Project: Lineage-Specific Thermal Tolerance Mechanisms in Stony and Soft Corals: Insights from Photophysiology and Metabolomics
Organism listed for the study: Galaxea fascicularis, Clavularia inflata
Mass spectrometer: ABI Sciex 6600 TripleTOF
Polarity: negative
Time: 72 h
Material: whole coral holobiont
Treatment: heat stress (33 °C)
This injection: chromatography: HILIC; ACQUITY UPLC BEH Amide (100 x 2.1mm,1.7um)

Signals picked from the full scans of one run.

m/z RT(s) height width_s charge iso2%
82.041 557 4.7e6 3 - -
113.036 557 1.6e6 11 - -
95.025 557 1.1e6 4 - -
122.036 557 8.5e5 4 - -
93.009 558 2.1e6 3 1 -
114.020 558 1.4e6 6 - -
106.041 559 3.1e6 9 - -
82.030 559 1.8e6 3 - -
94.981 559 1.3e6 21 - -
116.929 560 7.2e6 11 - -
91.030 561 2.9e6 3 - -
87.020 561 2.6e6 5 - -
122.036 561 8.4e5 8 - -
108.020 563 1.8e6 17 - -
141.017 563 4.1e6 21 - -
100.004 564 1.9e6 5 - -
99.020 565 8.0e6 5 - -
93.009 565 2.0e6 9 - -
116.929 566 8.4e6 4 - -
110.036 566 3.5e6 4 - -
87.020 566 2.6e6 4 - -
116.025 566 1.5e6 8 - -
106.041 567 3.3e6 5 - -
135.945 567 2.1e6 66 - -
79.030 567 1.6e6 14 - -
114.020 567 1.4e6 6 - -
112.015 567 2.5e6 6 1 -
165.019 567 1.6e6 170 - -
95.025 567 1.3e6 15 - -
274.880 568 5.6e5 69 - -
194.901 568 4.9e5 5 - -
116.929 569 8.7e6 4 - -
75.009 569 2.4e6 12 - -
141.017 569 4.2e6 8 - -
272.883 569 4.1e6 79 - -
110.036 569 3.5e6 7 - -
113.036 569 1.6e6 18 - -
122.036 569 9.6e5 4 - -
99.020 570 8.2e6 15 - -
100.004 570 2.2e6 9 - -
103.015 571 1.7e6 3 - -
117.929 571 9.9e5 7 - -
93.009 571 2.0e6 4 - -
109.041 571 1.5e6 5 - -
106.041 572 3.2e6 7 - -
273.883 573 9.9e5 73 - -
82.030 573 2.0e6 21 - -
114.020 573 1.6e6 6 - -
100.004 575 2.3e6 6 - -
79.030 575 1.6e6 3 - -
111.020 575 1.1e6 25 - -
350.860 575 8.3e5 61 - -
95.025 575 1.2e6 5 - -
103.015 576 1.8e6 7 - -
108.020 577 1.6e6 3 - -
122.036 577 8.8e5 7 - -
112.015 577 2.6e6 4 - -
79.030 578 1.4e6 4 - -
89.024 578 7.0e5 127 - -
184.938 579 8.4e5 71 - -
97.041 579 1.1e6 25 - -
110.036 580 3.8e6 9 - -
100.004 581 2.1e6 9 - -
121.030 581 8.8e5 127 - -
137.941 582 8.4e5 61 - -
114.020 583 1.6e6 10 - -
94.981 583 1.4e6 9 - -
265.148 583 7.5e5 91 - -
79.030 584 1.5e6 7 - -
141.017 585 4.0e6 3 - -
127.948 585 5.2e5 98 - -
75.009 585 2.5e6 21 - -
95.025 585 1.3e6 7 - -
82.041 586 5.1e6 11 - -
141.017 586 4.4e6 3 - -
87.020 587 3.4e6 4 - -
99.020 587 8.0e6 4 - -
164.035 587 1.1e6 95 1 -
227.005 587 6.8e5 84 - -
141.017 588 4.7e6 13 - -
124.052 588 1.6e6 20 - -
110.036 589 3.8e6 6 - -
166.984 589 3.8e6 15 - -
122.036 589 1.1e6 9 - -
108.020 590 1.9e6 13 - -
155.947 590 1.9e6 14 - -
244.961 590 1.0e6 12 - -
304.928 590 8.4e5 12 - -
226.951 590 5.5e5 13 - -
91.030 591 4.7e6 11 - -
173.958 591 4.5e6 13 1 4
293.891 591 8.8e5 13 - -
294.888 591 6.1e5 13 - -
292.892 591 4.4e6 13 - -
233.924 591 1.9e6 12 1 -
208.935 591 1.4e6 17 - -
156.944 591 1.4e6 14 - -
286.911 591 6.8e5 14 - -
82.041 592 5.2e6 4 - -
126.970 592 4.7e6 7 - -
112.015 592 2.7e6 5 - -
82.030 592 2.7e6 7 - -
234.922 592 1.2e6 13 - -
370.869 592 1.0e6 11 1 23
79.030 593 3.3e6 6 - -
103.015 593 1.8e6 6 - -
310.902 593 1.1e6 13 1 -
196.994 593 3.1e6 15 - -
113.036 593 2.1e6 17 - -
210.932 594 6.1e5 15 - -
99.020 595 8.8e6 8 - -
112.015 595 3.3e6 12 - -
256.961 595 7.5e5 15 - -
76.970 595 6.2e5 9 - -
82.041 595 5.2e6 5 - -
115.051 595 2.9e6 65 - -
178.984 595 6.7e5 14 - -
358.946 595 4.8e5 15 - -
110.036 596 4.5e6 8 - -
109.004 596 1.9e6 8 - -
103.015 596 1.8e6 3 - -
73.041 598 9.0e5 76 - -
254.961 598 6.5e5 20 - -
82.030 599 3.2e6 5 - -
116.025 599 2.6e6 15 - -
90.010 599 2.3e6 9 - -
126.970 599 6.6e6 8 - -
246.981 599 6.2e5 13 - -
109.041 600 2.4e6 32 - -
79.030 601 7.2e6 7 - -
82.041 601 5.2e6 4 - -
93.009 601 6.5e6 13 - -
99.020 602 9.0e6 7 - -
82.030 602 3.9e6 6 - -
103.015 602 1.8e6 6 - -
74.025 602 1.3e6 49 - -
405.278 602 1.2e6 3 - -
276.943 602 4.9e5 20 - -
113.036 603 2.3e6 10 1 -
118.005 603 2.0e6 14 - -
313.931 603 5.7e5 14 - -
99.020 604 8.5e6 4 - -
79.030 604 8.2e6 3 - -
94.981 604 3.5e6 13 - -
119.036 604 1.4e6 23 - -
73.041 604 9.9e5 23 - -
92.028 604 4.9e5 6 - -
405.278 605 1.9e6 3 - -
120.031 605 5.2e5 23 - -
106.041 605 8.9e6 6 - -
122.036 605 2.1e6 16 - -
112.040 606 5.3e5 73 - -
94.981 607 3.8e6 3 - -
86.000 607 3.2e6 33 - -
118.005 607 2.5e6 3 - -
118.041 607 1.8e6 18 - -
87.020 607 9.6e6 18 - -
126.970 607 9.4e6 9 - -
99.020 607 8.6e6 5 - -
135.020 607 7.2e6 13 - -
93.009 607 7.0e6 6 - -
82.041 607 5.5e6 7 - -
116.025 607 3.9e6 9 - -
109.041 607 2.6e6 5 - -
301.217 607 1.9e6 3 1 -
279.233 607 1.3e6 3 - -
327.233 607 7.7e5 4 - -
303.233 608 4.9e6 3 1 -
405.278 608 1.4e6 3 - -
358.880 608 5.0e5 15 - -
194.940 609 6.2e5 20 - -
82.030 610 4.0e6 5 - -
86.025 610 1.9e6 33 - -
135.020 611 9.1e6 9 1 -
90.010 611 6.6e6 4 - -
116.025 611 5.2e6 3 - -
120.031 611 5.0e5 5 - -
110.036 611 5.5e6 18 - -
255.233 611 4.2e6 3 1 -
405.277 611 3.2e6 3 1 -
279.233 611 2.8e6 3 - -
281.249 611 2.4e6 3 - -
275.202 611 1.9e6 5 - -
277.217 611 1.6e6 3 - -
283.264 611 1.6e6 5 1 -
253.217 611 1.3e6 4 - -
403.262 611 1.1e6 2 - -
546.401 611 1.1e6 5 - -
412.249 611 8.6e5 3 - -
377.246 611 6.0e5 4 - -
99.020 612 9.3e6 5 - -
103.015 612 2.2e6 4 - -
82.041 613 5.9e6 5 1 -
336.899 613 1.5e6 19 - -
82.030 613 4.3e6 31 - -
116.929 614 3.0e6 7 - -
272.883 614 6.7e5 6 - -
94.030 614 5.9e5 39 - -
343.898 614 5.6e5 11 - -
90.010 615 4.6e6 5 - -
257.925 615 6.3e5 14 - -
116.025 615 5.2e6 5 - -
89.014 615 3.0e6 4 - -
276.932 615 1.2e6 15 - -
339.927 615 6.9e5 5 - -
258.921 616 2.1e6 13 - -
198.954 616 6.1e5 11 - -
94.981 618 9.2e6 7 - -
76.970 618 2.8e6 10 - -
95.980 618 5.3e5 8 - -
99.020 619 9.6e6 13 - -
116.929 619 9.3e6 5 - -
116.025 619 5.4e6 5 - -
90.010 620 6.0e6 5 - -
79.030 621 9.0e6 5 - -
94.981 621 6.8e6 5 - -
100.999 623 2.8e6 8 - -
120.057 623 3.0e6 30 - -
139.938 624 6.0e5 24 - -
110.036 625 5.4e6 9 - -
103.015 625 3.8e6 4 - -
116.025 625 7.2e6 9 - -
100.999 625 3.5e6 3 - -
79.018 625 5.9e5 15 - -
75.009 626 1.8e6 45 - -
118.005 627 7.4e6 17 - -
377.804 627 1.2e6 29 - -
109.942 627 5.4e5 13 - -
102.010 628 2.6e6 16 - -
137.941 629 3.9e6 35 - -
304.812 629 1.1e6 20 - -
188.398 629 2.8e6 27 - -
106.005 630 4.2e6 19 - -
149.988 630 5.7e5 12 - -
122.000 631 7.3e6 90 - -
103.015 631 4.2e6 23 - -
161.914 632 7.7e5 16 - -
134.895 632 6.9e5 15 - -
106.005 634 4.1e6 3 1 -
136.943 635 2.8e6 35 - -
110.940 635 4.0e6 37 - -
96.970 636 7.2e5 67 - -
106.005 638 3.6e6 5 - -
305.820 638 6.4e5 36 - -
184.938 639 6.1e5 37 - -
87.020 641 6.2e6 20 - -
110.036 641 5.1e6 22 - -
79.030 643 9.0e6 4 - -
106.005 643 3.5e6 7 - -
114.010 643 8.9e5 3 - -
94.981 645 5.9e6 9 - -
82.030 645 3.4e6 5 - -
93.009 647 9.6e6 31 - -
99.020 647 9.4e6 21 - -
100.999 647 3.6e6 31 - -
87.020 647 6.8e6 7 - -
79.030 648 8.5e6 14 - -
90.010 648 7.5e6 19 - -
94.981 649 6.0e6 4 - -
110.036 652 5.0e6 4 - -
103.015 652 4.2e6 13 - -
99.020 653 9.1e6 13 - -
94.981 653 5.8e6 10 - -
149.997 653 8.6e5 8 - -
92.027 655 6.6e5 8 - -
128.025 657 6.3e5 47 - -
89.014 658 5.5e6 52 1 -
115.030 658 1.5e6 42 - -
103.030 658 6.9e5 41 - -
110.036 659 4.9e6 3 - -
74.004 659 1.6e6 42 - -
159.020 659 6.5e5 14 - -
93.009 661 9.3e6 3 - -
79.030 661 8.3e6 3 - -
116.025 661 7.7e6 32 - -
87.020 661 6.4e6 3 - -
110.036 662 5.3e6 19 - -
87.020 663 6.5e6 11 1 -
103.015 663 4.7e6 10 - -
94.981 664 6.1e6 7 - -
93.009 666 9.6e6 16 - -
99.020 668 9.6e6 15 - -
92.027 668 5.4e5 6 - -
87.020 675 5.7e6 21 - -
116.025 677 7.2e6 33 - -
79.030 679 7.2e6 7 - -
106.005 679 3.9e6 34 - -
99.020 681 9.1e6 23 - -
135.031 681 7.9e6 89 - -
110.036 681 4.8e6 6 - -
100.999 682 4.1e6 29 - -
106.005 685 4.1e6 19 - -
101.983 689 5.0e5 9 - -
110.036 690 4.7e6 5 - -
89.014 692 2.8e6 11 1 -
79.030 697 7.0e6 3 - -
110.036 697 5.1e6 9 - -
79.030 700 7.1e6 9 - -
110.036 702 4.6e6 4 - -
99.020 704 9.7e6 17 - -
93.009 704 9.4e6 6 - -
116.025 704 7.4e6 14 - -
106.005 704 4.0e6 5 - -
79.030 708 6.3e6 3 - -
89.014 712 2.8e6 7 - -
100.999 714 4.3e6 30 - -
116.025 716 7.4e6 3 - -
